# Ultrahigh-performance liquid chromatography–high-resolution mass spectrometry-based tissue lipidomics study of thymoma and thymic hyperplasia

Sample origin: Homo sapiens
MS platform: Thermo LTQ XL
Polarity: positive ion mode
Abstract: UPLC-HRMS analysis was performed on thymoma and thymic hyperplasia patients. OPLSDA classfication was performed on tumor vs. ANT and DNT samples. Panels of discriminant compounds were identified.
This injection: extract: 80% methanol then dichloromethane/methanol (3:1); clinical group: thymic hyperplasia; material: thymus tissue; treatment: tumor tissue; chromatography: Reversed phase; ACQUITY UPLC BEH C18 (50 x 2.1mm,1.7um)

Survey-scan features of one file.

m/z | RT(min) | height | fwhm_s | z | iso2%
196.781 | 0.10 | 3.9e3 | 12 | - | -
132.137 | 0.14 | 4.1e3 | 27 | - | -
111.091 | 0.18 | 6.2e4 | 7 | - | -
111.091 | 0.30 | 6.4e4 | 18 | - | -
121.122 | 0.30 | 5.2e4 | 5 | - | -
116.143 | 0.38 | 3.6e4 | 15 | - | -
531.348 | 0.38 | 5.8e3 | 20 | - | -
388.392 | 0.38 | 4.2e3 | 18 | - | -
122.125 | 0.38 | 3.2e3 | 8 | - | -
100.111 | 0.40 | 2.0e4 | 7 | - | -
516.423 | 0.40 | 1.3e4 | 16 | 1 | -
145.169 | 0.42 | 5.5e4 | 18 | - | -
384.346 | 0.42 | 3.5e4 | 14 | - | -
402.393 | 0.44 | 4.6e3 | 14 | 1 | -
488.392 | 0.44 | 3.2e3 | 17 | - | -
121.122 | 0.46 | 6.3e4 | 13 | - | -
150.112 | 0.48 | 6.5e4 | 4 | - | -
182.103 | 0.50 | 3.4e4 | 4 | - | -
429.169 | 0.50 | 5.6e3 | 6 | - | -
533.319 | 0.50 | 5.4e3 | 4 | - | -
118.122 | 0.52 | 5.6e4 | 5 | - | -
476.304 | 0.52 | 4.4e4 | 6 | 1 | -
439.159 | 0.52 | 2.9e4 | 6 | - | -
120.101 | 0.52 | 2.8e4 | 5 | - | -
129.102 | 0.52 | 1.1e4 | 7 | - | -
550.204 | 0.52 | 4.5e3 | 4 | - | -
144.101 | 0.53 | 5.6e4 | 6 | - | -
106.085 | 0.53 | 5.2e4 | 5 | - | -
126.021 | 0.53 | 4.0e4 | 5 | - | -
239.225 | 0.53 | 2.5e4 | 4 | - | -
520.330 | 0.53 | 2.3e4 | 6 | - | -
437.232 | 0.53 | 2.0e4 | 5 | - | -
358.199 | 0.53 | 1.8e4 | 5 | - | -
430.917 | 0.53 | 1.4e4 | 5 | - | -
564.355 | 0.53 | 1.2e4 | 5 | - | -
218.138 | 0.53 | 1.1e4 | 7 | - | -
362.924 | 0.53 | 1.1e4 | 3 | - | -
202.180 | 0.53 | 6.3e3 | 5 | - | -
194.138 | 0.53 | 5.8e3 | 5 | - | -
196.705 | 0.53 | 4.8e3 | 7 | - | -
365.156 | 0.55 | 6.4e4 | 5 | - | -
235.180 | 0.55 | 4.9e4 | 5 | - | -
292.180 | 0.55 | 4.7e4 | 5 | 1 | -
306.263 | 0.55 | 4.3e4 | 5 | - | -
268.180 | 0.55 | 4.0e4 | 6 | - | -
173.078 | 0.55 | 3.6e4 | 4 | - | -
393.208 | 0.55 | 3.4e4 | 5 | - | -
542.194 | 0.55 | 3.3e4 | 6 | - | -
155.053 | 0.55 | 3.3e4 | 4 | - | -
409.181 | 0.55 | 3.1e4 | 5 | - | -
172.094 | 0.55 | 3.1e4 | 5 | - | -
310.912 | 0.55 | 2.9e4 | 5 | - | -
294.938 | 0.55 | 2.9e4 | 5 | - | -
195.122 | 0.55 | 2.9e4 | 6 | - | -
426.194 | 0.55 | 2.6e4 | 5 | - | -
239.148 | 0.55 | 2.5e4 | 6 | - | -
446.884 | 0.55 | 2.3e4 | 6 | - | -
105.103 | 0.55 | 2.0e4 | 6 | - | -
453.206 | 0.55 | 1.9e4 | 5 | - | -
182.080 | 0.55 | 1.9e4 | 7 | - | -
430.911 | 0.55 | 1.8e4 | 5 | - | -
232.111 | 0.55 | 1.6e4 | 5 | - | -
481.259 | 0.55 | 1.5e4 | 4 | - | -
122.080 | 0.55 | 1.4e4 | 7 | - | -
548.259 | 0.55 | 1.4e4 | 7 | - | -
528.290 | 0.55 | 1.3e4 | 7 | - | -
212.149 | 0.55 | 1.3e4 | 13 | - | -
587.197 | 0.55 | 1.3e4 | 5 | - | -
453.213 | 0.55 | 1.2e4 | 4 | - | -
168.123 | 0.55 | 1.2e4 | 6 | - | -
160.133 | 0.55 | 1.1e4 | 7 | - | -
409.187 | 0.55 | 1.0e4 | 5 | - | -
246.170 | 0.55 | 9.5e3 | 6 | - | -
127.072 | 0.55 | 8.1e3 | 4 | - | -
128.143 | 0.55 | 7.4e3 | 6 | - | -
1142.268 | 0.55 | 5.5e3 | 6 | - | -
289.209 | 0.55 | 5.3e3 | 5 | - | -
314.098 | 0.55 | 5.3e3 | 7 | - | -
172.133 | 0.56 | 5.5e4 | 5 | - | -
139.050 | 0.56 | 4.9e4 | 8 | - | -
321.130 | 0.56 | 4.2e4 | 5 | - | -
127.122 | 0.56 | 3.6e4 | 6 | - | -
277.104 | 0.56 | 3.4e4 | 5 | - | -
541.210 | 0.56 | 3.1e4 | 6 | 1 | -
147.076 | 0.56 | 2.8e4 | 6 | - | -
196.786 | 0.56 | 2.8e4 | 8 | - | -
133.096 | 0.56 | 2.3e4 | 5 | - | -
186.148 | 0.56 | 2.2e4 | 5 | - | -
244.190 | 0.56 | 1.8e4 | 7 | - | -
331.208 | 0.56 | 1.8e4 | 5 | - | -
331.273 | 0.56 | 1.7e4 | 5 | - | -
193.143 | 0.56 | 1.5e4 | 4 | - | -
158.117 | 0.56 | 1.3e4 | 5 | - | -
497.193 | 0.56 | 1.3e4 | 4 | - | -
106.950 | 0.56 | 1.3e4 | 5 | - | -
259.238 | 0.56 | 1.2e4 | 5 | - | -
602.252 | 0.56 | 1.2e4 | 5 | - | -
326.886 | 0.56 | 1.2e4 | 5 | - | -
233.078 | 0.56 | 1.1e4 | 4 | - | -
497.232 | 0.56 | 1.1e4 | 5 | - | -
440.192 | 0.56 | 1.1e4 | 4 | - | -
370.160 | 0.56 | 1.0e4 | 6 | - | -
384.182 | 0.56 | 1.0e4 | 5 | - | -
216.063 | 0.56 | 9.9e3 | 7 | - | -
169.076 | 0.56 | 9.6e3 | 5 | - | -
216.196 | 0.56 | 9.1e3 | 5 | - | -
365.161 | 0.56 | 8.7e3 | 5 | - | -
284.206 | 0.56 | 8.1e3 | 8 | - | -
368.870 | 0.56 | 8.1e3 | 4 | - | -
530.195 | 0.56 | 7.8e3 | 6 | - | -
196.865 | 0.56 | 6.4e3 | 5 | - | -
143.048 | 0.56 | 5.5e3 | 5 | - | -
258.110 | 0.58 | 3.4e4 | 8 | - | -
490.276 | 0.58 | 3.1e4 | 4 | - | -
588.235 | 0.58 | 2.9e4 | 5 | 1 | -
190.911 | 0.58 | 2.9e4 | 4 | - | -
510.279 | 0.58 | 2.4e4 | 5 | - | -
334.294 | 0.58 | 2.4e4 | 5 | - | -
188.175 | 0.58 | 2.2e4 | 8 | - | -
673.313 | 0.58 | 1.5e4 | 6 | - | -
372.242 | 0.58 | 1.2e4 | 4 | - | -
266.152 | 0.58 | 1.1e4 | 5 | - | -
462.859 | 0.58 | 1.0e4 | 4 | - | -
288.252 | 0.58 | 7.9e3 | 7 | - | -
526.273 | 0.58 | 6.9e3 | 5 | - | -
175.118 | 0.59 | 3.9e4 | 7 | - | -
165.102 | 0.59 | 3.1e4 | 5 | - | -
474.282 | 0.59 | 2.5e4 | 8 | - | -
508.264 | 0.59 | 2.5e4 | 7 | - | -
251.185 | 0.59 | 2.5e4 | 5 | - | -
476.261 | 0.59 | 2.1e4 | 4 | - | -
214.180 | 0.59 | 1.8e4 | 5 | - | -
273.254 | 0.59 | 1.6e4 | 7 | - | -
498.258 | 0.59 | 1.3e4 | 4 | - | -
566.268 | 0.59 | 1.2e4 | 6 | - | -
555.225 | 0.59 | 9.0e3 | 5 | - | -
550.310 | 0.59 | 8.6e3 | 5 | - | -
526.288 | 0.61 | 5.8e4 | 7 | 1 | -
295.107 | 0.61 | 3.8e4 | 5 | - | -
432.218 | 0.61 | 3.3e4 | 8 | - | -
345.223 | 0.61 | 3.0e4 | 6 | - | -
472.345 | 0.61 | 2.9e4 | 6 | - | -
818.407 | 0.61 | 2.8e4 | 5 | 1 | -
147.112 | 0.61 | 2.4e4 | 12 | - | -
389.249 | 0.61 | 1.9e4 | 4 | - | -
493.273 | 0.61 | 1.8e4 | 4 | - | -
198.669 | 0.61 | 1.6e4 | 7 | - | -
534.316 | 0.61 | 1.5e4 | 6 | - | -
532.264 | 0.61 | 1.3e4 | 7 | - | -
503.309 | 0.61 | 1.3e4 | 7 | - | -
534.279 | 0.61 | 1.0e4 | 9 | - | -
552.326 | 0.61 | 1.0e4 | 9 | - | -
230.174 | 0.61 | 9.9e3 | 10 | - | -
106.049 | 0.61 | 8.5e3 | 6 | - | -
235.123 | 0.61 | 8.5e3 | 4 | - | -
170.066 | 0.62 | 6.0e4 | 15 | - | -
428.320 | 0.62 | 3.9e4 | 6 | 1 | -
660.443 | 0.62 | 3.4e4 | 5 | 1 | -
209.107 | 0.62 | 3.3e4 | 6 | - | -
361.197 | 0.62 | 2.5e4 | 4 | - | -
405.222 | 0.62 | 2.3e4 | 4 | - | -
449.250 | 0.62 | 2.1e4 | 4 | - | -
301.198 | 0.62 | 1.8e4 | 6 | - | -
462.282 | 0.62 | 1.6e4 | 4 | - | -
851.409 | 0.62 | 1.5e4 | 4 | - | -
151.035 | 0.62 | 1.4e4 | 13 | - | -
516.371 | 0.62 | 1.4e4 | 5 | - | -
461.259 | 0.62 | 1.2e4 | 8 | - | -
460.217 | 0.62 | 1.1e4 | 5 | - | -
618.225 | 0.62 | 1.1e4 | 7 | - | -
552.291 | 0.62 | 1.1e4 | 6 | - | -
213.102 | 0.62 | 1.0e4 | 5 | - | -
486.282 | 0.62 | 9.9e3 | 8 | - | -
274.332 | 0.62 | 9.1e3 | 5 | - | -
342.122 | 0.62 | 8.3e3 | 4 | - | -
609.292 | 0.64 | 6.6e4 | 4 | 1 | -
476.274 | 0.64 | 4.9e4 | 6 | - | -
851.392 | 0.64 | 3.5e4 | 5 | 1 | -
460.299 | 0.64 | 2.6e4 | 8 | 1 | -
317.171 | 0.64 | 2.5e4 | 4 | - | -
252.217 | 0.64 | 2.4e4 | 5 | - | -
460.239 | 0.64 | 2.3e4 | 8 | - | -
108.060 | 0.64 | 2.0e4 | 7 | - | -
406.351 | 0.64 | 2.0e4 | 5 | - | -
536.331 | 0.64 | 1.9e4 | 8 | - | -
198.674 | 0.64 | 1.7e4 | 10 | - | -
710.457 | 0.64 | 1.6e4 | 4 | - | -
504.292 | 0.64 | 1.5e4 | 7 | - | -
192.138 | 0.64 | 1.5e4 | 5 | - | -
198.666 | 0.64 | 1.0e4 | 19 | - | -
529.323 | 0.64 | 9.0e3 | 5 | - | -
224.107 | 0.64 | 8.5e3 | 4 | - | -
492.269 | 0.65 | 4.7e4 | 6 | - | -
196.783 | 0.65 | 3.4e4 | 11 | - | -
279.215 | 0.65 | 3.4e4 | 5 | - | -
267.113 | 0.65 | 2.8e4 | 6 | - | -
273.493 | 0.65 | 2.6e4 | 11 | - | -
732.500 | 0.65 | 1.6e4 | 4 | - | -
794.686 | 0.65 | 1.5e4 | 9 | - | -
426.304 | 0.65 | 1.3e4 | 5 | - | -
235.190 | 0.65 | 1.1e4 | 5 | - | -
148.060 | 0.65 | 1.0e4 | 14 | - | -
560.331 | 0.65 | 8.5e3 | 5 | - | -
542.284 | 0.65 | 8.5e3 | 5 | - | -
196.702 | 0.65 | 7.4e3 | 8 | - | -
275.282 | 0.67 | 4.6e4 | 7 | - | -
283.741 | 0.67 | 3.1e4 | 15 | - | -
432.259 | 0.67 | 2.6e4 | 8 | - | -
286.133 | 0.67 | 2.6e4 | 5 | - | -
432.193 | 0.67 | 2.4e4 | 10 | - | -
198.671 | 0.67 | 2.4e4 | 5 | - | -
494.284 | 0.67 | 2.4e4 | 7 | - | -
432.279 | 0.67 | 2.1e4 | 4 | - | -
432.199 | 0.67 | 1.9e4 | 7 | - | -
555.523 | 0.67 | 1.9e4 | 4 | - | -
429.333 | 0.67 | 1.5e4 | 6 | - | -
115.068 | 0.67 | 1.4e4 | 9 | - | -
483.245 | 0.67 | 1.4e4 | 6 | - | -
516.268 | 0.67 | 1.3e4 | 10 | - | -
281.080 | 0.67 | 1.2e4 | 4 | - | -
315.430 | 0.67 | 8.9e3 | 4 | - | -
646.269 | 0.67 | 7.3e3 | 4 | - | -
196.863 | 0.67 | 6.8e3 | 8 | - | -
432.254 | 0.68 | 5.2e4 | 8 | - | -
489.301 | 0.68 | 4.6e4 | 9 | - | -
274.300 | 0.68 | 4.5e4 | 6 | 2 | -
275.270 | 0.68 | 4.4e4 | 4 | - | -
288.289 | 0.68 | 4.0e4 | 5 | - | -
316.284 | 0.68 | 3.4e4 | 5 | - | -
564.192 | 0.68 | 3.4e4 | 5 | 1 | 27
244.263 | 0.68 | 2.7e4 | 5 | - | -
200.237 | 0.68 | 2.1e4 | 4 | - | -
338.252 | 0.68 | 1.9e4 | 5 | - | -
214.253 | 0.68 | 1.5e4 | 4 | - | -
294.227 | 0.68 | 1.5e4 | 5 | - | -
382.278 | 0.68 | 1.5e4 | 6 | - | -
632.454 | 0.68 | 1.4e4 | 7 | - | -
189.097 | 0.68 | 1.3e4 | 8 | - | -
310.258 | 0.68 | 8.6e3 | 6 | - | -
565.333 | 0.68 | 8.4e3 | 5 | - | -
241.503 | 0.68 | 8.1e3 | 4 | - | -
676.483 | 0.68 | 7.7e3 | 6 | - | -
186.091 | 0.68 | 7.4e3 | 6 | - | -
286.310 | 0.70 | 6.2e4 | 5 | 1 | -
477.279 | 0.70 | 4.0e4 | 13 | - | -
588.428 | 0.70 | 3.4e4 | 7 | 1 | -
521.306 | 0.70 | 1.8e4 | 5 | - | -
186.221 | 0.70 | 1.5e4 | 3 | - | -
338.128 | 0.70 | 1.3e4 | 6 | - | -
198.677 | 0.70 | 1.0e4 | 11 | - | -
136.061 | 0.70 | 7.8e3 | 12 | - | -
460.255 | 0.71 | 4.1e4 | 10 | - | -
256.263 | 0.71 | 4.0e4 | 5 | - | -
364.143 | 0.71 | 3.4e4 | 5 | 1 | -
518.285 | 0.71 | 3.3e4 | 7 | 1 | -
433.251 | 0.71 | 3.1e4 | 13 | 1 | -
417.280 | 0.71 | 3.1e4 | 5 | - | -
294.242 | 0.71 | 2.3e4 | 6 | - | -
117.138 | 0.71 | 2.1e4 | 8 | - | -
386.149 | 0.71 | 2.1e4 | 6 | - | -
740.342 | 0.71 | 2.1e4 | 5 | - | -
586.412 | 0.71 | 1.0e4 | 6 | - | -
343.295 | 0.71 | 9.2e3 | 5 | - | -
471.305 | 0.71 | 7.1e3 | 6 | - | -
373.255 | 0.73 | 6.2e4 | 5 | 1 | -
329.229 | 0.73 | 4.6e4 | 5 | - | -
389.228 | 0.73 | 4.0e4 | 5 | - | -
345.203 | 0.73 | 3.8e4 | 5 | - | -
322.237 | 0.73 | 2.2e4 | 4 | - | -
632.168 | 0.73 | 2.0e4 | 7 | - | -
707.236 | 0.73 | 1.6e4 | 6 | - | -
620.411 | 0.73 | 1.6e4 | 7 | - | -
278.247 | 0.73 | 1.5e4 | 10 | - | -
351.273 | 0.73 | 1.4e4 | 5 | - | -
264.138 | 0.73 | 1.3e4 | 5 | - | -
576.384 | 0.73 | 1.1e4 | 10 | - | -
278.153 | 0.73 | 1.1e4 | 7 | - | -
116.106 | 0.73 | 6.4e3 | 7 | - | -
390.356 | 0.74 | 5.4e4 | 6 | 1 | -
309.282 | 0.74 | 5.0e4 | 5 | - | -
266.211 | 0.74 | 4.6e4 | 5 | - | -
285.203 | 0.74 | 4.2e4 | 4 | - | -
340.144 | 0.74 | 3.0e4 | 5 | 1 | -
294.206 | 0.74 | 2.8e4 | 6 | - | -
301.177 | 0.74 | 2.3e4 | 5 | - | -
221.153 | 0.74 | 1.9e4 | 6 | - | -
542.387 | 0.74 | 1.8e4 | 5 | - | -
339.300 | 0.74 | 1.6e4 | 4 | - | -
708.462 | 0.74 | 1.4e4 | 6 | - | -
708.283 | 0.74 | 1.3e4 | 6 | 1 | -
664.435 | 0.74 | 1.2e4 | 7 | - | -
332.118 | 0.74 | 9.4e3 | 6 | - | -
684.160 | 0.74 | 8.6e3 | 6 | - | -
427.280 | 0.74 | 8.3e3 | 6 | - | -
100.111 | 0.74 | 5.7e3 | 11 | - | -
238.180 | 0.76 | 5.5e4 | 5 | - | -
454.336 | 0.76 | 5.1e4 | 5 | 1 | -
614.178 | 0.76 | 4.6e4 | 6 | 1 | -
676.231 | 0.76 | 3.1e4 | 6 | 1 | -
498.361 | 0.76 | 2.9e4 | 6 | - | -
631.160 | 0.76 | 2.6e4 | 6 | - | -
196.787 | 0.76 | 1.8e4 | 3 | - | -
748.537 | 0.76 | 1.2e4 | 6 | - | -
646.146 | 0.76 | 1.1e4 | 8 | - | -
402.204 | 0.76 | 1.1e4 | 5 | - | -
752.487 | 0.76 | 9.9e3 | 4 | - | -
706.204 | 0.76 | 9.7e3 | 12 | - | -
558.419 | 0.76 | 8.1e3 | 4 | - | -
308.243 | 0.76 | 7.8e3 | 4 | - | -
692.153 | 0.76 | 5.9e3 | 7 | - | -
258.279 | 0.77 | 6.9e4 | 5 | - | -
410.310 | 0.77 | 6.5e4 | 5 | 1 | -
660.486 | 0.77 | 4.9e4 | 6 | 1 | -
111.091 | 0.77 | 2.9e4 | 7 | - | -
115.122 | 0.77 | 2.6e4 | 6 | - | -
664.158 | 0.77 | 2.5e4 | 12 | 1 | -
619.161 | 0.77 | 2.4e4 | 12 | 1 | -
704.511 | 0.77 | 1.9e4 | 6 | - | -
633.171 | 0.77 | 1.2e4 | 5 | - | -
635.155 | 0.77 | 9.9e3 | 12 | - | -
514.393 | 0.77 | 8.3e3 | 4 | - | -
369.346 | 0.77 | 7.9e3 | 4 | - | -
436.340 | 0.77 | 7.4e3 | 6 | - | -
638.330 | 0.77 | 7.2e3 | 5 | - | -
172.133 | 0.77 | 6.9e3 | 6 | - | -
352.268 | 0.77 | 5.9e3 | 4 | - | -
324.216 | 0.79 | 6.5e4 | 4 | - | -
280.263 | 0.79 | 4.2e4 | 6 | 1 | -
518.321 | 0.79 | 3.6e4 | 5 | 1 | -
678.210 | 0.79 | 3.6e4 | 9 | 1 | -
298.180 | 0.79 | 2.2e4 | 3 | - | -
470.366 | 0.79 | 1.6e4 | 5 | - | -
301.141 | 0.79 | 1.6e4 | 4 | - | -
205.086 | 0.79 | 1.6e4 | 5 | - | -
317.114 | 0.79 | 1.3e4 | 5 | - | -
556.438 | 0.79 | 1.2e4 | 4 | - | -
650.135 | 0.79 | 1.1e4 | 7 | - | -
270.243 | 0.79 | 9.5e3 | 6 | - | -
593.363 | 0.79 | 9.5e3 | 5 | - | -
636.164 | 0.79 | 8.7e3 | 8 | - | -
509.342 | 0.79 | 8.1e3 | 6 | - | -
630.475 | 0.79 | 7.7e3 | 9 | - | -
475.265 | 0.79 | 7.4e3 | 17 | - | -
315.300 | 0.79 | 7.1e3 | 5 | - | -
577.389 | 0.79 | 6.5e3 | 6 | - | -
295.226 | 0.79 | 6.1e3 | 4 | - | -
637.390 | 0.79 | 5.1e3 | 6 | - | -
322.258 | 0.80 | 6.6e4 | 5 | 1 | -
799.325 | 0.80 | 3.1e4 | 6 | 1 | -
468.307 | 0.80 | 3.1e4 | 6 | - | -
522.281 | 0.80 | 2.1e4 | 6 | - | -
512.413 | 0.80 | 2.0e4 | 5 | 1 | -
400.167 | 0.80 | 1.9e4 | 6 | 2 | -
228.195 | 0.80 | 1.9e4 | 6 | - | -
426.341 | 0.80 | 1.6e4 | 6 | - | -
407.135 | 0.80 | 1.4e4 | 4 | - | -
868.572 | 0.80 | 1.3e4 | 6 | - | -
531.354 | 0.80 | 1.1e4 | 4 | - | -
410.345 | 0.80 | 1.0e4 | 5 | - | -
427.066 | 0.80 | 9.6e3 | 5 | - | -
912.598 | 0.80 | 9.1e3 | 6 | - | -
718.528 | 0.80 | 7.1e3 | 6 | - | -
352.248 | 0.80 | 6.4e3 | 5 | - | -
468.388 | 0.82 | 6.1e4 | 5 | 1 | -
502.271 | 0.82 | 4.5e4 | 7 | - | -
568.337 | 0.82 | 4.0e4 | 5 | 1 | -
780.520 | 0.82 | 2.6e4 | 7 | 1 | -
382.315 | 0.82 | 2.0e4 | 6 | - | -
678.475 | 0.82 | 1.7e4 | 5 | - | -
408.135 | 0.82 | 1.3e4 | 5 | - | -
722.500 | 0.82 | 1.2e4 | 4 | - | -
322.273 | 0.82 | 1.1e4 | 6 | - | -
533.363 | 0.82 | 1.0e4 | 5 | - | -
110.059 | 0.82 | 8.7e3 | 15 | - | -
766.529 | 0.82 | 8.1e3 | 5 | - | -
379.301 | 0.82 | 7.9e3 | 5 | - | -
445.312 | 0.83 | 6.6e4 | 5 | 1 | -
1027.574 | 0.83 | 5.5e4 | 5 | 1 | -
417.260 | 0.83 | 4.3e4 | 5 | - | -
524.272 | 0.83 | 4.1e4 | 7 | 1 | -
549.337 | 0.83 | 2.5e4 | 6 | 1 | -
489.338 | 0.83 | 2.5e4 | 5 | - | -
314.123 | 0.83 | 2.3e4 | 5 | - | -
634.449 | 0.83 | 1.9e4 | 5 | - | -
357.260 | 0.83 | 1.8e4 | 5 | - | -
824.545 | 0.83 | 1.7e4 | 6 | 1 | -
521.356 | 0.83 | 1.2e4 | 7 | - | -
614.444 | 0.83 | 1.2e4 | 4 | - | -
356.151 | 0.83 | 5.7e3 | 5 | - | -
196.859 | 0.83 | 4.5e3 | 20 | - | -
692.467 | 0.85 | 5.0e4 | 7 | 1 | -
560.390 | 0.85 | 3.6e4 | 8 | 1 | -
736.494 | 0.85 | 3.6e4 | 8 | 1 | -
1045.620 | 0.85 | 3.1e4 | 5 | 1 | -
499.338 | 0.85 | 2.9e4 | 8 | 1 | -
196.776 | 0.85 | 2.7e4 | 11 | - | -
373.234 | 0.85 | 2.7e4 | 5 | - | -
338.289 | 0.85 | 2.4e4 | 5 | - | -
572.253 | 0.85 | 2.4e4 | 7 | - | -
590.423 | 0.85 | 2.3e4 | 5 | - | -
